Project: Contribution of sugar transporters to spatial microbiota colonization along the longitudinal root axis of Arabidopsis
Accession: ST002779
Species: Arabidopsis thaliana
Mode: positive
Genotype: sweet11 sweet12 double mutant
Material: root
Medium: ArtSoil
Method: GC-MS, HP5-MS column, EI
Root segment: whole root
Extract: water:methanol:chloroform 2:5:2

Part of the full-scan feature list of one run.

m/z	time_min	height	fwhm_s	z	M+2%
205.0	19.26	2.4e3	2	-	-
175.0	19.26	1.9e3	2	-	-
204.1	19.26	7.5e3	2	-	-
371.3	19.34	6.6e3	1	1	8
239.1	19.34	1.6e3	2	1	-
361.1	19.46	2.2e3	2	1	21
221.1	19.51	9.2e3	2	1	13
295.1	19.51	4.7e3	2	-	-
369.1	19.51	2.7e3	2	1	27
296.1	19.51	1.9e3	1	-	-
218.1	19.51	6.6e3	2	-	-
246.1	19.51	6.1e3	2	1	15
232.1	19.51	4.8e3	2	1	10
345.1	19.51	2.7e3	2	-	-
219.0	19.51	2.4e3	2	-	-
128.0	19.51	2.3e3	2	-	-
142.0	19.51	1.8e3	2	-	-
273.1	19.51	1.6e3	2	-	-
260.0	19.51	1.5e3	2	-	-
355.1	19.52	2.7e3	2	-	-
373.1	19.52	1.9e3	2	-	-
117.0	19.58	6.5e3	2	-	-
397.3	19.59	4.9e3	2	1	16
132.0	19.59	3.8e3	2	-	-
129.0	19.59	3.5e3	2	-	-
145.0	19.59	3.5e3	2	-	-
217.1	19.60	5.6e3	3	-	-
361.1	19.60	3.2e3	2	1	26
205.0	19.67	1.8e3	3	-	-
204.1	19.67	5.7e3	2	-	-
205.0	19.75	1.7e3	3	-	-
230.0	19.76	2.2e3	1	-	-
221.0	19.76	2.9e3	2	-	-
236.0	19.76	1.9e3	2	-	-
129.0	19.77	9.9e3	2	-	-
130.0	19.77	2.0e3	6	-	-
201.0	19.77	2.0e3	2	-	-
115.0	19.96	6.7e3	2	-	-
161.0	19.96	5.3e3	2	-	-
111.0	19.96	2.9e3	2	-	-
290.1	19.96	2.4e3	2	-	-
125.0	19.96	1.9e3	2	-	-
162.0	19.96	1.5e3	2	-	-
241.1	19.96	1.4e4	2	-	-
69.0	19.96	1.3e4	2	1	-
232.1	19.96	1.3e4	2	-	-
183.0	19.96	1.1e4	2	1	-
227.1	19.96	1.0e4	2	-	-
163.0	19.96	9.9e3	2	1	16
307.1	19.96	9.1e3	2	1	15
199.1	19.96	9.1e3	2	1	-
177.0	19.96	9.1e3	2	-	-
317.1	19.96	9.0e3	2	-	-
113.0	19.96	7.9e3	2	-	-
81.1	19.96	7.8e3	2	-	-
255.0	19.96	7.7e3	2	-	-
109.0	19.96	7.6e3	2	1	-
175.0	19.96	7.5e3	2	1	-
89.0	19.96	7.5e3	2	1	-
436.2	19.96	7.1e3	1	-	-
141.0	19.96	7.1e3	2	-	-
303.1	19.96	6.9e3	2	-	-
201.0	19.96	6.8e3	2	-	-
318.2	19.96	6.4e3	2	-	-
139.1	19.96	5.9e3	1	-	-
181.0	19.96	5.4e3	2	-	-
153.0	19.96	5.3e3	2	-	-
304.1	19.96	5.1e3	1	-	-
185.0	19.96	4.3e3	2	1	-
87.0	19.96	4.3e3	2	-	-
335.1	19.96	3.7e3	2	1	26
248.0	19.96	3.7e3	1	-	-
275.1	19.96	3.6e3	2	1	-
277.1	19.96	3.6e3	2	-	-
99.0	19.96	3.5e3	2	-	-
167.0	19.96	3.5e3	2	-	-
83.0	19.96	3.4e3	2	-	-
256.0	19.96	2.9e3	2	-	-
235.0	19.96	2.9e3	2	-	-
67.0	19.96	2.8e3	2	-	-
154.1	19.96	2.7e3	2	-	-
285.0	19.96	2.2e3	2	1	-
174.0	19.96	2.2e3	2	-	-
182.0	19.96	2.2e3	2	-	-
114.0	19.96	2.2e3	2	-	-
61.0	19.96	2.1e3	3	-	-
481.2	19.96	2.1e3	2	1	16
310.1	19.96	2.1e3	2	-	-
140.0	19.96	1.8e3	2	-	-
375.1	19.96	1.7e3	2	-	-
379.1	19.96	1.7e3	2	-	-
393.1	19.96	1.5e3	2	-	-
145.0	19.96	1.4e4	2	-	-
293.1	19.96	1.3e4	2	1	-
327.0	19.96	1.3e4	2	1	26
265.0	19.96	1.2e4	2	1	-
233.1	19.96	1.2e4	2	-	-
435.2	19.96	1.2e4	2	-	-
101.0	19.96	1.1e4	2	-	-
279.1	19.96	1.0e4	2	-	-
